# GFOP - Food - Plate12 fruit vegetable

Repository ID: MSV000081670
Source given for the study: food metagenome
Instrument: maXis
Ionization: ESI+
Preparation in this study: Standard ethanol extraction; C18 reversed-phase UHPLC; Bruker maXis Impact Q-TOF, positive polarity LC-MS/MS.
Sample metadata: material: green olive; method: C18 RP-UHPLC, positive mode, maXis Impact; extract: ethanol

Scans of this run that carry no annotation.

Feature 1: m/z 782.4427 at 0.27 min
strong (>30%): 254.822 256.820 258.817 314.779 372.738 374.736 430.695 432.692 490.652
medium (5-30%): 80.948 138.906 196.865 198.861 200.857 260.817 312.783 316.776 318.772 370.741 376.730 428.700 434.689 486.656 488.654 546.611 548.609 550.607 552.606 604.570 606.567 608.565 664.529 666.526 778.446 780.441 782.443

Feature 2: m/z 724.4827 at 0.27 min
strong (>30%): 198.862 254.822 256.821 258.817
medium (5-30%): 80.947 135.003 138.905 140.904 196.865 200.859 260.812 308.874 310.871 312.783 314.780 316.778 370.743 372.737 374.734 376.732 428.693 430.696 432.691 434.690 492.651 544.608 548.612 666.523
weak (<5%): 82.946 247.044 252.916 312.871 318.774 328.765 550.612 608.561

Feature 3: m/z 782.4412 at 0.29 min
strong (>30%): 198.862 254.823 256.821 258.818 314.780 372.738 374.734 430.695 432.693 488.656 490.653
medium (5-30%): 80.948 82.946 135.003 140.904 196.865 200.859 260.815 312.783 316.776 370.740 376.730 428.699 434.689 486.655 492.651 546.612 548.609 550.608 604.575 606.566 608.567 664.531 666.524 780.445 782.442

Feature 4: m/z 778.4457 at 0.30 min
strong (>30%): 196.866 254.823 256.820 258.817 314.779 370.740 372.737 374.733 428.701 430.696 432.692 488.655
medium (5-30%): 80.948 135.003 138.907 140.904 198.863 200.859 310.874 312.780 316.777 376.734 434.689 486.659 492.652 544.617 546.613 548.611 550.603 604.575 606.564 608.566 662.532 664.525 666.526 778.439

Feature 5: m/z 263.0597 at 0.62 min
strong (>30%): 100.991 128.987 146.997 165.006 183.016 191.022 209.032 219.017 237.028 255.038
medium (5-30%): 119.000 128.024 137.012 145.017 155.001 164.034 166.086 173.012 184.021 193.000 201.011 201.028 227.047
weak (<5%): 155.028 174.993

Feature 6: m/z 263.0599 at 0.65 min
strong (>30%): 100.991 128.985 146.996 165.007 183.018 191.023 209.034 237.027 255.038
medium (5-30%): 116.963 119.000 128.022 144.961 145.016 155.003 155.029 162.968 163.029 164.030 166.086 173.011 174.992 201.024 219.016
weak (<5%): 56.968 110.975 137.012 148.001 190.977 192.025 192.998 195.022 210.037 227.043 238.032 256.039

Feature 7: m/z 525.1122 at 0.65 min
strong (>30%): 209.033 237.028 255.039 309.049
medium (5-30%): 173.012 191.021 219.018 235.049 238.032 263.044 281.053 291.038 310.053 363.059
weak (<5%): 165.005 183.016 201.016 207.024 239.034 245.034 256.041 264.037 292.041 327.056

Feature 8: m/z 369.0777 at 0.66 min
strong (>30%): 135.003 207.024
medium (5-30%): 153.015 179.030 197.039 205.029 208.026 223.040
weak (<5%): 171.027

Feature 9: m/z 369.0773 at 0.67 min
strong (>30%): 135.002 207.024
medium (5-30%): 153.017 179.030 197.040 205.029 208.025 223.039 225.037
weak (<5%): 177.033 185.043

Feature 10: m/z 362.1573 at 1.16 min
strong (>30%): 362.160
medium (5-30%): 164.072 165.076 270.083 318.137
weak (<5%): 163.076 191.025 271.091 302.112

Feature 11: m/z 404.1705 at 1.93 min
strong (>30%): 164.069 404.170
medium (5-30%): 300.125 318.133 319.137
weak (<5%): 270.075

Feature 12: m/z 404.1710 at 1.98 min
strong (>30%): 164.071 404.169
medium (5-30%): 87.044 165.071 286.110 300.121 318.134
weak (<5%): 137.061 150.056 270.081

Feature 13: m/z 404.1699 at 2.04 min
strong (>30%): 164.070 404.170
medium (5-30%): 165.076 270.073 286.103 300.119 318.134 319.134
weak (<5%): 87.043 150.057

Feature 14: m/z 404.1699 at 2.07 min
strong (>30%): 164.070 404.172
medium (5-30%): 87.045 165.075 270.078 300.122 318.135 319.138
weak (<5%): 120.080 137.060 150.055 151.066 268.095 271.083 286.106 301.126

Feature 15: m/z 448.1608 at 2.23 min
strong (>30%): 164.071 318.133 448.160
medium (5-30%): 150.056 286.106 300.125
weak (<5%): 165.074 268.094 270.070 271.078 304.118

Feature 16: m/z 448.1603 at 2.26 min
strong (>30%): 164.071 318.133 448.161
medium (5-30%): 85.030 150.055 165.075 286.107 300.125 319.137
weak (<5%): 137.054 270.077

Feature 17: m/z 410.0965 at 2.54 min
strong (>30%): 151.039 251.052
medium (5-30%): 147.042 152.044 175.040 193.048 211.060 233.033 241.037 255.084 259.051
weak (<5%): 119.052 283.051

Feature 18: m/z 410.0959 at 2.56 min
strong (>30%): 151.038 251.052
medium (5-30%): 123.043 152.043 193.050 207.063 211.061 233.042 241.033 255.083 259.042
weak (<5%): 119.051 175.041 327.040

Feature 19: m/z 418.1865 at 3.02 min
strong (>30%): 178.087 418.186
medium (5-30%): 179.091 314.142 332.150
weak (<5%): 87.045 140.069 146.060 284.093 300.121 315.147 318.139 333.154 386.164 402.190

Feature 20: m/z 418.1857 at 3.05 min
strong (>30%): 178.086 418.187
medium (5-30%): 179.090 332.151 333.154
weak (<5%): 87.042 114.103 146.058 165.052 282.110 284.091 285.097 300.124 314.136 315.140 318.134 386.159 402.191 415.184 416.187

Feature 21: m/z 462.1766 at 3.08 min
strong (>30%): 318.134 462.178
medium (5-30%): 164.071 178.085 300.121 319.134 332.149 415.189
weak (<5%): 146.060 150.053 165.058 165.077 179.091 224.092 284.097 304.122 308.118 310.126 314.143 333.162 382.150 400.158 416.187 430.148

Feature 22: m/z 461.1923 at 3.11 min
strong (>30%): 318.133 461.192
medium (5-30%): 164.070 300.123 319.137 415.187
weak (<5%): 116.070 165.076 178.086 286.105 332.148 416.190

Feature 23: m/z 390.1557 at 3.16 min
strong (>30%): 390.155
medium (5-30%): 164.071 304.117 318.138 344.113 388.171
weak (<5%): 114.101 166.088 220.132 237.103 286.110 302.104 319.136 330.136 375.130 388.140

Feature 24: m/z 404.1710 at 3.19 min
strong (>30%): 318.134 404.170
medium (5-30%): 164.070 268.097 286.107 319.137
weak (<5%): 87.044 163.074 165.075 240.101 287.110 300.121

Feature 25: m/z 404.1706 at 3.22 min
strong (>30%): 318.134 404.171
medium (5-30%): 164.071 268.099 286.109 319.135
weak (<5%): 87.045 120.081 163.076 165.071 222.086 225.078 240.099 258.110 269.093 287.113 300.125 304.117

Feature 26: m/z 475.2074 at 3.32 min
strong (>30%): 332.149 475.208
medium (5-30%): 178.086 333.153 429.202
weak (<5%): 116.069 164.069 179.091 220.132 314.137 334.155 430.206

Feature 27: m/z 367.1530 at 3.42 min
strong (>30%): 367.153
medium (5-30%): 134.098 150.053 151.075 164.069 165.042 165.076 166.087 178.087 179.092 213.092 258.078 272.093 273.105 281.112 286.108 290.121 301.120 303.111 326.138 330.132 358.159
weak (<5%): 145.063 148.078 161.059 190.089 191.094 214.098 268.102 284.090 285.100 305.121 327.142 336.148 344.153 351.145

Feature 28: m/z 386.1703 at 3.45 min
strong (>30%): 228.114 305.146
medium (5-30%): 114.103 120.082 148.111 164.071 175.096 192.102 199.113 200.110 206.119 212.095 214.099 221.105 234.148 253.134 289.130 296.134 297.122 306.139 316.116
weak (<5%): 121.089 147.044 163.079 220.134

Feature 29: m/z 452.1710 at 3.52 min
strong (>30%): 304.116 452.171
medium (5-30%): 103.055 107.048 131.051 137.064 148.116 149.062 150.056 151.060 179.095 205.105 206.116 246.130 286.110 305.129 372.177 393.214 422.156 449.165

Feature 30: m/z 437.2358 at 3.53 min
strong (>30%): 437.237
medium (5-30%): 114.102 120.079 137.062 160.112 179.071 184.113 192.102 206.117 249.141 294.134 383.198 415.204 434.218 435.185 435.221
weak (<5%): 158.090 379.208

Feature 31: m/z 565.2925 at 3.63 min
strong (>30%): 206.117 234.149 386.196
medium (5-30%): 163.075 174.090 175.134 181.087 202.121 205.110 207.119 235.152 387.199 565.292
weak (<5%): 145.064 146.097 147.101 192.103 236.156 354.168 386.141

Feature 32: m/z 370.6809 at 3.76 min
strong (>30%): 147.044 212.117 288.141
medium (5-30%): 84.082 119.048 148.048 192.103 219.128 272.093 286.106 344.149
weak (<5%): 91.055 123.043 132.077 137.060 151.071 164.069 165.078 174.134 178.082 204.103 206.118 220.132 240.102 268.101 281.130 290.123 299.112 314.139 358.163 365.159

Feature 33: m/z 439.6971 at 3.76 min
strong (>30%): 147.044 281.134 288.142
medium (5-30%): 70.065 84.083 119.049 120.082 164.070 165.076 192.100 205.111 206.115 218.117 230.113 235.120 272.127 282.130 289.142 358.161 439.700
weak (<5%): 137.055 161.123 296.130 330.131

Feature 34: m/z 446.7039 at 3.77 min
strong (>30%): 147.044 288.141
medium (5-30%): 84.082 289.144 446.708
weak (<5%): 148.048 281.136

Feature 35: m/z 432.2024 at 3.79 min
strong (>30%): 432.202
medium (5-30%): 164.071 318.134
weak (<5%): 114.101 119.047 120.078 134.095 137.060 140.068 147.040 148.113 165.073 175.138 192.096 193.091 199.111 206.116 207.121 221.096 236.094 266.146 286.110 295.149 300.124 304.119 311.141 319.133 327.144 385.214

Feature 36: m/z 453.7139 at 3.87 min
strong (>30%): 147.044 288.141 295.149
medium (5-30%): 84.082 114.100 119.046 137.059 148.045 164.069 167.075 178.086 192.101 205.110 206.120 218.117 220.133 275.136 288.056 289.067 289.143 296.147 318.136 332.147 358.151 372.185 411.228 443.216 453.715
weak (<5%): 165.071 179.092 353.222 415.212

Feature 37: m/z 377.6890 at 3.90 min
strong (>30%): 147.044 219.126 288.141
medium (5-30%): 84.082 91.054 114.104 119.050 121.063 121.090 137.058 148.046 164.069 206.112 220.132 246.133 272.135 284.129 286.112 289.137 343.164
weak (<5%): 147.102 191.088 192.133 217.112 218.111 236.105 287.107 295.150 314.144 336.182 377.693

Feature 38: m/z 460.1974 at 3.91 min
strong (>30%): 147.044 295.150 460.199
medium (5-30%): 84.082 137.059 148.048 164.070 178.084 206.115 234.149 296.150 374.161
weak (<5%): 119.049 179.089 192.104 194.078 218.106 219.113 300.120 314.143 386.168 390.154

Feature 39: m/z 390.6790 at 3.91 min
strong (>30%): 119.050 137.059 147.044 367.154 390.677
medium (5-30%): 107.048 112.110 114.103 138.067 148.046 150.052 160.110 164.070 165.074 170.107 178.087 204.101 206.116 218.116 220.131 232.128 258.148 259.152 260.128 282.122 286.107 290.121 301.161 311.142 323.146 326.140 344.161 358.162 367.653 372.178 388.164

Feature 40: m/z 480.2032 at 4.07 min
strong (>30%): 480.203
medium (5-30%): 103.055 114.102 137.057 178.086 234.149 332.149 358.171
weak (<5%): 131.047 147.047 163.072 179.090 185.095 192.101 202.124 205.111 206.118 276.146 286.100 314.139 372.181 411.233
